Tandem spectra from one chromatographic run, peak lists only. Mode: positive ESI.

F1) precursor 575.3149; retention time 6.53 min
105.033 (75), 149.059 (93), 186.122 (61), 191.113 (64), 239.088 (70), 256.908 (68), 323.266 (80), 455.331 (73), 495.321 (59), 496.416 (100)

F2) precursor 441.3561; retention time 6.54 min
133.086 (15), 348.724 (10), 351.198 (20), 432.815 (100), 433.315 (64), 433.816 (11), 434.317 (14), 435.294 (86), 435.795 (25), 439.192 (10)

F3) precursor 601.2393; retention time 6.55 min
105.031 (59), 239.148 (53), 283.267 (63), 355.248 (53), 365.134 (57), 415.263 (75), 473.345 (75), 502.813 (100), 505.795 (59), 584.454 (55)

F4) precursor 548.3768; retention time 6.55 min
265.180 (12), 298.202 (11), 403.235 (10), 451.362 (69), 452.366 (23), 468.387 (100), 469.390 (31), 493.362 (11), 529.373 (20), 546.398 (11)

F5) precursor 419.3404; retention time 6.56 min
163.074 (18), 276.154 (23), 318.197 (19), 326.714 (15), 329.189 (27), 410.801 (100), 411.301 (75), 411.803 (32), 413.282 (77), 413.782 (30)

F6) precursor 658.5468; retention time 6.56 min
125.059 (63), 161.131 (65), 177.115 (77), 191.124 (58), 482.375 (74), 561.409 (67), 623.422 (79), 641.480 (95), 642.475 (100), 656.480 (65)

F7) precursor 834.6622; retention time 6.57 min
175.136 (37), 214.094 (33), 247.049 (34), 272.162 (33), 283.266 (34), 346.903 (34), 365.143 (36), 564.883 (33), 735.369 (33), 817.580 (100)

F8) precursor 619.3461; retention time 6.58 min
142.939 (41), 195.056 (20), 239.086 (30), 243.122 (38), 265.102 (39), 283.113 (24), 499.358 (100), 500.364 (35), 501.356 (21), 515.360 (19)

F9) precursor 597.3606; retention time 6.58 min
133.085 (5), 317.157 (5), 415.263 (4), 497.402 (4), 517.371 (100), 517.454 (4), 518.373 (26), 519.379 (11), 583.438 (5), 595.389 (5)

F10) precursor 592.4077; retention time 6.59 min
133.085 (8), 221.142 (9), 337.102 (16), 495.387 (56), 496.390 (12), 512.414 (100), 513.421 (31), 514.419 (8), 517.375 (18), 590.423 (8)

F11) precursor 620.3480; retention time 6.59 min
133.087 (27), 142.940 (50), 195.062 (36), 239.085 (34), 499.358 (100), 500.360 (50), 515.356 (27), 539.414 (31), 541.421 (23), 615.919 (23)

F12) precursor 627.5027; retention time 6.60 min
133.085 (100), 177.111 (81), 213.223 (42), 221.137 (78), 257.248 (62), 258.251 (26), 301.274 (57), 302.277 (35), 309.192 (30), 459.275 (38)

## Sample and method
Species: Homo sapiens
Acquired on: maXis
Sample: material: skin swab
Study: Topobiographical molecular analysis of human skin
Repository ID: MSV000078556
